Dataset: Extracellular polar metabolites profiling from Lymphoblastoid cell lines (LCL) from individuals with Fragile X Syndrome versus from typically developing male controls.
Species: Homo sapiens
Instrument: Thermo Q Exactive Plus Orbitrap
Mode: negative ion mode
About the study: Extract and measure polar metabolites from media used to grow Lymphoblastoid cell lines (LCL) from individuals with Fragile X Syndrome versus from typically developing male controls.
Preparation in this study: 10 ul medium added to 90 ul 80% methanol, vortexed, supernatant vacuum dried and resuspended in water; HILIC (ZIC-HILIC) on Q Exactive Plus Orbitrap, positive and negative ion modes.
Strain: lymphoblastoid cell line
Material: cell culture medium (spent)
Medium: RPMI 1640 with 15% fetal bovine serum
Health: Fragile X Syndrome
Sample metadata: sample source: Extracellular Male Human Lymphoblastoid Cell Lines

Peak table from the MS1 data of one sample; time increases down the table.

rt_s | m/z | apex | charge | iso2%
71 | 164.057 | 5.9e4 | - | -
71 | 107.060 | 5.4e4 | - | -
71 | 84.044 | 4.8e4 | - | -
77 | 106.036 | 8.0e4 | - | -
77 | 176.065 | 6.0e4 | - | -
77 | 186.066 | 5.9e4 | - | -
77 | 216.052 | 5.4e4 | - | -
77 | 280.095 | 5.4e4 | - | -
77 | 206.068 | 4.9e4 | - | -
77 | 198.041 | 4.4e4 | - | -
77 | 96.976 | 4.4e4 | - | -
77 | 175.098 | 4.2e4 | - | -
77 | 165.018 | 4.2e4 | - | -
78 | 117.020 | 2.0e5 | - | -
78 | 180.041 | 6.8e4 | - | -
78 | 121.003 | 6.5e4 | - | -
78 | 214.109 | 6.4e4 | - | -
78 | 217.084 | 6.3e4 | - | -
78 | 119.048 | 6.2e4 | - | -
78 | 170.071 | 5.9e4 | - | -
78 | 160.087 | 4.9e4 | - | -
78 | 145.059 | 4.6e4 | - | -
78 | 139.061 | 4.6e4 | - | -
78 | 188.046 | 4.1e4 | - | -
80 | 76.003 | 3.6e5 | - | -
80 | 100.998 | 1.3e5 | - | -
80 | 106.043 | 1.1e5 | - | -
80 | 137.046 | 1.1e5 | - | -
80 | 76.987 | 1.0e5 | - | -
80 | 134.054 | 9.2e4 | - | -
80 | 123.066 | 9.2e4 | - | -
80 | 109.003 | 8.0e4 | - | -
80 | 164.057 | 7.7e4 | - | -
80 | 112.003 | 7.0e4 | - | -
80 | 219.088 | 6.6e4 | - | -
80 | 124.014 | 6.5e4 | - | -
80 | 201.041 | 6.5e4 | - | -
80 | 215.104 | 6.4e4 | - | -
80 | 192.088 | 6.3e4 | - | -
80 | 125.071 | 6.3e4 | - | -
80 | 137.054 | 6.0e4 | - | -
80 | 175.025 | 5.9e4 | - | -
80 | 163.069 | 5.9e4 | - | -
80 | 147.075 | 5.7e4 | - | -
80 | 72.992 | 5.6e4 | - | -
80 | 146.024 | 5.6e4 | - | -
80 | 152.082 | 5.4e4 | - | -
80 | 186.041 | 5.4e4 | - | -
80 | 85.003 | 5.2e4 | - | -
80 | 141.020 | 4.7e4 | - | -
80 | 182.056 | 4.7e4 | - | -
80 | 110.071 | 4.6e4 | - | -
80 | 126.055 | 4.6e4 | - | -
80 | 115.919 | 4.5e4 | - | -
80 | 221.068 | 4.5e4 | - | -
80 | 192.041 | 4.4e4 | - | -
80 | 174.030 | 4.3e4 | - | -
80 | 92.994 | 4.1e4 | - | -
80 | 207.052 | 4.0e4 | - | -
81 | 153.066 | 5.5e4 | - | -
81 | 84.044 | 4.8e4 | - | -
81 | 168.077 | 4.7e4 | - | -
81 | 190.081 | 4.0e4 | - | -
81 | 148.014 | 4.0e4 | - | -
84 | 215.057 | 4.2e4 | - | -
84 | 117.054 | 4.1e4 | - | -
86 | 136.998 | 1.1e5 | - | -
86 | 188.939 | 6.2e4 | - | -
86 | 163.014 | 5.2e4 | - | -
86 | 71.012 | 4.9e4 | - | -
86 | 140.034 | 4.5e4 | - | -
86 | 91.012 | 4.5e4 | - | -
86 | 160.014 | 4.0e4 | - | -
87 | 184.960 | 7.7e4 | - | -
87 | 108.933 | 5.0e4 | - | -
87 | 112.014 | 4.7e4 | - | -
87 | 93.019 | 4.7e4 | - | -
88 | 106.036 | 8.6e4 | - | -
88 | 220.083 | 6.6e4 | - | -
88 | 123.038 | 4.8e4 | - | -
88 | 160.892 | 4.0e4 | - | -
91 | 226.109 | 9.9e4 | - | -
91 | 146.046 | 8.8e4 | - | -
91 | 149.071 | 7.0e4 | - | -
91 | 181.051 | 6.7e4 | - | -
91 | 216.052 | 6.1e4 | - | -
91 | 163.069 | 5.6e4 | - | -
91 | 194.056 | 5.5e4 | - | -
91 | 179.988 | 5.3e4 | - | -
91 | 127.014 | 5.1e4 | - | -
91 | 109.076 | 5.1e4 | - | -
91 | 124.039 | 5.0e4 | - | -
91 | 102.055 | 4.8e4 | - | -
91 | 179.093 | 4.3e4 | - | -
91 | 245.115 | 4.3e4 | - | -
93 | 117.020 | 2.1e5 | - | -
93 | 104.024 | 1.3e5 | - | -
93 | 115.014 | 1.1e5 | - | -
93 | 119.035 | 1.0e5 | - | -
93 | 106.044 | 9.5e4 | - | -
93 | 219.088 | 8.0e4 | - | -
93 | 207.088 | 6.2e4 | - | -
93 | 168.040 | 6.2e4 | - | -
93 | 197.057 | 6.1e4 | - | -
93 | 122.054 | 5.8e4 | - | -
93 | 72.992 | 5.7e4 | - | -
93 | 188.082 | 5.2e4 | - | -
93 | 176.065 | 5.2e4 | - | -
93 | 134.059 | 4.7e4 | - | -
93 | 190.081 | 4.6e4 | - | -
93 | 174.086 | 4.5e4 | - | -
93 | 167.045 | 4.4e4 | - | -
94 | 94.037 | 5.2e4 | - | -
94 | 108.933 | 5.0e4 | - | -
97 | 99.055 | 4.8e4 | - | -
99 | 188.082 | 4.9e4 | - | -
99 | 145.059 | 4.7e4 | - | -
99 | 192.088 | 4.5e4 | - | -
99 | 163.025 | 4.2e4 | - | -
99 | 91.012 | 4.1e4 | - | -
100 | 92.994 | 5.0e4 | - | -
100 | 82.953 | 4.2e4 | - | -
100 | 178.025 | 4.2e4 | - | -
100 | 113.023 | 4.1e4 | - | -
105 | 106.043 | 7.4e4 | - | -
105 | 152.082 | 5.4e4 | - | -
106 | 117.020 | 2.5e5 | - | -
106 | 84.019 | 8.9e4 | - | -
106 | 141.020 | 6.5e4 | - | -
106 | 162.892 | 6.1e4 | - | -
106 | 208.062 | 4.9e4 | - | -
106 | 197.057 | 4.7e4 | - | -
106 | 215.104 | 4.7e4 | - | -
106 | 235.074 | 4.5e4 | - | -
106 | 199.098 | 4.2e4 | - | -
106 | 400.868 | 4.0e4 | - | -
107 | 103.998 | 4.4e4 | - | -
107 | 168.077 | 4.2e4 | - | -
109 | 136.998 | 1.2e5 | - | -
109 | 195.905 | 7.9e4 | - | -
109 | 139.061 | 5.3e4 | - | -
109 | 219.175 | 5.0e4 | - | -
109 | 93.027 | 5.0e4 | - | -
109 | 151.070 | 4.8e4 | - | -
109 | 215.057 | 4.6e4 | - | -
110 | 194.905 | 3.6e5 | - | -
111 | 272.120 | 3.0e5 | 2 | -
111 | 287.143 | 2.6e5 | 2 | -
111 | 280.135 | 1.8e5 | 2 | -
111 | 266.119 | 1.1e5 | - | -
112 | 274.124 | 2.8e5 | 2 | -
112 | 547.262 | 7.2e4 | 1 | -
112 | 231.006 | 6.3e4 | - | -
112 | 332.174 | 5.7e4 | 2 | -
112 | 258.122 | 4.6e4 | - | -
112 | 146.024 | 4.4e4 | - | -
112 | 281.125 | 1.6e5 | - | -
112 | 239.148 | 5.5e4 | - | -
113 | 161.913 | 7.9e4 | - | -
113 | 141.029 | 5.8e4 | - | -
113 | 280.117 | 5.4e4 | - | -
113 | 182.056 | 4.8e4 | - | -
113 | 239.130 | 4.4e4 | - | -
113 | 421.227 | 4.4e4 | - | -
115 | 225.133 | 1.1e5 | - | -
115 | 266.120 | 9.3e4 | 2 | -
115 | 279.164 | 7.3e4 | - | -
115 | 337.205 | 6.8e4 | - | -
115 | 258.104 | 6.1e4 | 2 | -
115 | 351.221 | 5.5e4 | - | -
115 | 395.247 | 5.4e4 | - | -
115 | 381.232 | 5.3e4 | - | -
115 | 323.190 | 5.1e4 | - | -
115 | 439.274 | 4.4e4 | 1 | -
115 | 410.221 | 4.1e4 | 2 | -
115 | 465.289 | 1.1e5 | 1 | -
115 | 307.195 | 1.1e5 | 1 | -
115 | 467.305 | 7.1e4 | 1 | -
115 | 417.211 | 6.3e4 | 1 | -
115 | 353.200 | 4.9e4 | - | -
116 | 329.249 | 2.8e5 | 1 | -
116 | 107.036 | 2.2e5 | - | -
116 | 333.280 | 7.4e4 | - | -
116 | 126.030 | 7.4e4 | - | -
116 | 155.045 | 6.7e4 | - | -
116 | 116.070 | 6.1e4 | - | -
116 | 72.992 | 5.8e4 | - | -
116 | 123.044 | 5.8e4 | - | -
116 | 112.003 | 5.3e4 | - | -
116 | 234.099 | 5.1e4 | - | -
116 | 267.109 | 4.7e4 | - | -
116 | 257.079 | 4.6e4 | - | -
116 | 250.145 | 4.4e4 | - | -
116 | 245.096 | 4.3e4 | - | -
116 | 331.264 | 1.9e5 | 1 | -
116 | 309.174 | 9.4e4 | - | -
116 | 309.280 | 9.3e4 | 1 | -
116 | 307.264 | 9.3e4 | 1 | -
116 | 357.280 | 5.1e4 | - | -
118 | 243.899 | 4.6e4 | - | -
118 | 305.249 | 2.9e5 | 1 | -
118 | 267.233 | 1.8e5 | 1 | -
118 | 295.264 | 4.9e4 | - | -
119 | 269.249 | 2.2e5 | 1 | -
119 | 251.202 | 1.8e5 | 1 | -
119 | 307.145 | 1.6e5 | 1 | 22
119 | 269.131 | 1.3e5 | 1 | -
119 | 249.077 | 1.3e5 | 2 | -
119 | 277.217 | 8.6e4 | 1 | -
119 | 255.589 | 5.5e4 | - | -
119 | 301.217 | 4.5e4 | - | -
119 | 297.244 | 1.8e5 | 1 | -
119 | 249.186 | 1.2e5 | - | -
119 | 293.212 | 9.7e4 | 1 | -
119 | 295.228 | 8.3e4 | 1 | -
119 | 319.228 | 7.2e4 | - | -
119 | 313.079 | 5.9e4 | - | -
119 | 379.216 | 4.5e4 | - | -
121 | 241.217 | 2.9e5 | 1 | -
121 | 271.228 | 1.9e5 | - | -
121 | 482.176 | 1.4e5 | 1 | -
121 | 269.212 | 1.3e5 | 1 | -
121 | 299.259 | 1.2e5 | 1 | -
121 | 189.104 | 1.2e5 | - | -
121 | 223.028 | 9.6e4 | - | -
121 | 215.067 | 9.0e4 | - | -
121 | 291.124 | 8.7e4 | 2 | -
121 | 251.096 | 8.3e4 | - | -
121 | 497.168 | 8.1e4 | 1 | -
121 | 820.572 | 7.6e4 | - | -
121 | 252.073 | 7.5e4 | - | -
121 | 195.067 | 6.9e4 | - | -
121 | 239.201 | 4.8e4 | - | -
121 | 94.037 | 4.7e4 | - | -
121 | 277.145 | 2.5e5 | 1 | -
121 | 374.245 | 2.2e5 | 1 | -
121 | 280.622 | 6.9e4 | - | -
121 | 399.221 | 5.8e4 | 1 | -
122 | 229.054 | 2.7e5 | 1 | -
122 | 241.072 | 2.2e5 | 2 | -
122 | 117.020 | 1.9e5 | - | -
122 | 239.060 | 1.6e5 | - | -
122 | 225.186 | 1.6e5 | 1 | -
122 | 213.185 | 1.4e5 | - | -
122 | 215.038 | 1.2e5 | - | -
122 | 351.127 | 8.0e4 | 1 | -
122 | 136.891 | 7.3e4 | - | -
122 | 223.170 | 4.8e4 | - | -
122 | 236.096 | 3.5e5 | 1 | 6
122 | 482.295 | 1.3e5 | 1 | -
123 | 293.176 | 3.1e5 | 1 | -
123 | 293.645 | 1.6e5 | 2 | -
123 | 219.175 | 7.6e4 | - | -
123 | 174.041 | 7.2e4 | - | -
123 | 233.154 | 6.3e4 | - | -
123 | 313.239 | 5.0e4 | - | -
123 | 328.162 | 4.2e4 | - | -
124 | 329.170 | 7.4e4 | 2 | -
124 | 255.631 | 5.8e4 | 2 | -
125 | 281.060 | 3.1e5 | 2 | -
125 | 315.254 | 2.1e5 | 1 | -
125 | 269.140 | 1.4e5 | - | -
125 | 197.154 | 8.5e4 | - | -
125 | 294.653 | 6.8e4 | 2 | -
125 | 234.064 | 5.7e4 | - | -
125 | 413.200 | 4.9e4 | - | -
125 | 162.892 | 4.7e4 | - | -
125 | 143.915 | 4.7e4 | - | -
126 | 185.154 | 2.0e5 | - | -
126 | 763.562 | 1.1e5 | - | -
126 | 82.953 | 5.5e4 | - | -
126 | 231.033 | 5.0e4 | - | -
126 | 112.014 | 4.6e4 | - | -
126 | 113.023 | 4.2e4 | - | -
127 | 616.472 | 4.5e4 | 1 | -
128 | 117.020 | 2.0e5 | - | -
128 | 217.976 | 1.2e5 | - | -
128 | 151.039 | 1.1e5 | - | -
128 | 365.118 | 8.9e4 | - | -
128 | 279.630 | 8.6e4 | 2 | -
128 | 146.046 | 8.1e4 | - | -
128 | 121.059 | 7.9e4 | - | -
128 | 134.054 | 7.8e4 | - | -
128 | 84.019 | 7.5e4 | - | -
128 | 123.030 | 7.5e4 | - | -
128 | 187.081 | 7.2e4 | - | -
128 | 207.088 | 6.7e4 | - | -
128 | 155.045 | 6.4e4 | - | -
128 | 167.057 | 6.2e4 | - | -
128 | 123.066 | 6.0e4 | - | -
128 | 219.088 | 5.8e4 | - | -
128 | 93.044 | 5.7e4 | - | -
128 | 72.992 | 5.5e4 | - | -
128 | 178.073 | 5.1e4 | - | -
128 | 122.966 | 4.9e4 | - | -
128 | 72.008 | 4.6e4 | - | -
128 | 107.060 | 4.0e4 | - | -
128 | 483.170 | 2.3e5 | 1 | -
128 | 501.217 | 8.2e4 | 1 | -
128 | 579.391 | 7.6e4 | 1 | -
128 | 253.145 | 7.3e4 | - | -
128 | 604.330 | 6.4e4 | 1 | -
129 | 272.124 | 2.3e5 | 2 | -
129 | 320.102 | 2.1e5 | 2 | -
129 | 201.022 | 1.6e5 | - | -
129 | 223.073 | 1.4e5 | - | -
129 | 169.122 | 1.1e5 | - | -
129 | 188.111 | 1.1e5 | - | -
129 | 138.019 | 9.9e4 | - | -
129 | 119.035 | 9.1e4 | - | -
129 | 131.043 | 8.8e4 | - | -
129 | 141.029 | 8.2e4 | - | -
129 | 154.061 | 7.8e4 | - | -
129 | 220.083 | 7.1e4 | - | -
129 | 126.018 | 7.1e4 | - | -
129 | 180.041 | 7.1e4 | - | -
129 | 241.120 | 7.0e4 | - | -
129 | 185.118 | 6.9e4 | - | -
129 | 214.109 | 6.6e4 | - | -
129 | 164.065 | 6.0e4 | - | -
129 | 170.071 | 5.6e4 | - | -
129 | 112.003 | 5.6e4 | - | -
129 | 226.092 | 4.7e4 | - | -
129 | 213.149 | 4.4e4 | - | -
129 | 207.138 | 4.1e4 | - | -
129 | 234.099 | 4.1e4 | - | -
129 | 245.115 | 4.0e4 | - | -
130 | 236.078 | 8.9e4 | - | -
131 | 74.005 | 1.2e5 | - | -
131 | 231.006 | 5.5e4 | - | -
131 | 173.117 | 5.2e4 | - | -
131 | 187.133 | 4.9e4 | - | -
131 | 432.312 | 4.8e4 | - | -
131 | 280.637 | 4.3e4 | - | -
132 | 165.040 | 3.4e5 | - | -
132 | 273.132 | 2.6e5 | 2 | -
132 | 199.006 | 5.6e4 | - | -
132 | 283.093 | 4.9e4 | - | -
132 | 96.976 | 4.7e4 | - | -
132 | 238.073 | 4.6e4 | - | -
132 | 124.039 | 4.2e4 | - | -
132 | 396.087 | 2.7e5 | 1 | -
132 | 418.069 | 2.4e5 | 1 | -
132 | 437.268 | 1.9e5 | 1 | -
132 | 355.073 | 1.7e5 | 1 | -
132 | 395.066 | 5.5e4 | - | -
134 | 117.033 | 2.8e5 | - | -
134 | 333.593 | 2.4e5 | - | -
134 | 74.006 | 2.4e5 | - | -
134 | 171.059 | 1.3e5 | - | -
134 | 158.060 | 1.2e5 | - | -
134 | 193.048 | 1.2e5 | - | -
134 | 435.252 | 9.8e4 | 1 | -
134 | 174.055 | 7.1e4 | - | -
134 | 106.043 | 7.1e4 | - | -
134 | 146.024 | 6.3e4 | - | -
134 | 137.054 | 5.8e4 | - | -
134 | 431.022 | 5.3e4 | - | -
134 | 217.084 | 5.1e4 | - | -
134 | 409.236 | 3.0e5 | 1 | 4
134 | 389.027 | 1.3e5 | - | -
134 | 582.342 | 8.9e4 | 1 | -
134 | 474.134 | 8.7e4 | 1 | -
134 | 255.114 | 7.8e4 | - | -
134 | 689.172 | 6.9e4 | 1 | -
134 | 463.283 | 4.6e4 | - | -
135 | 114.037 | 1.3e5 | - | -
135 | 417.074 | 1.2e5 | - | -
135 | 155.107 | 1.2e5 | - | -
135 | 288.620 | 4.0e4 | - | -
135 | 277.018 | 1.3e5 | - | -
135 | 236.038 | 5.0e4 | - | -
135 | 513.180 | 4.1e4 | - | -
136 | 407.037 | 1.3e5 | 1 | -
136 | 305.097 | 1.0e5 | - | -
136 | 288.255 | 7.6e4 | - | -
136 | 246.077 | 6.2e4 | - | -
136 | 94.037 | 5.9e4 | - | -
136 | 168.040 | 4.2e4 | - | -
137 | 492.127 | 4.8e4 | 1 | -
137 | 494.326 | 4.3e4 | - | -
138 | 281.060 | 1.4e5 | 2 | -
138 | 163.075 | 1.0e5 | - | -
138 | 73.016 | 7.9e4 | - | -
138 | 329.650 | 6.6e4 | - | -
138 | 126.018 | 5.7e4 | - | -
138 | 351.033 | 1.6e5 | 1 | -
138 | 615.232 | 1.6e5 | 1 | 12
139 | 233.093 | 2.4e5 | 1 | -
139 | 329.094 | 1.8e5 | 1 | -
139 | 107.049 | 1.2e5 | - | -
139 | 363.048 | 1.2e5 | 1 | -
139 | 141.091 | 8.5e4 | - | -
139 | 115.919 | 7.5e4 | - | -
139 | 106.044 | 6.9e4 | - | -
139 | 82.953 | 6.2e4 | - | -
139 | 100.932 | 5.2e4 | - | -
139 | 271.985 | 5.2e4 | - | -
139 | 174.041 | 5.0e4 | - | -
139 | 323.107 | 4.5e4 | - | -
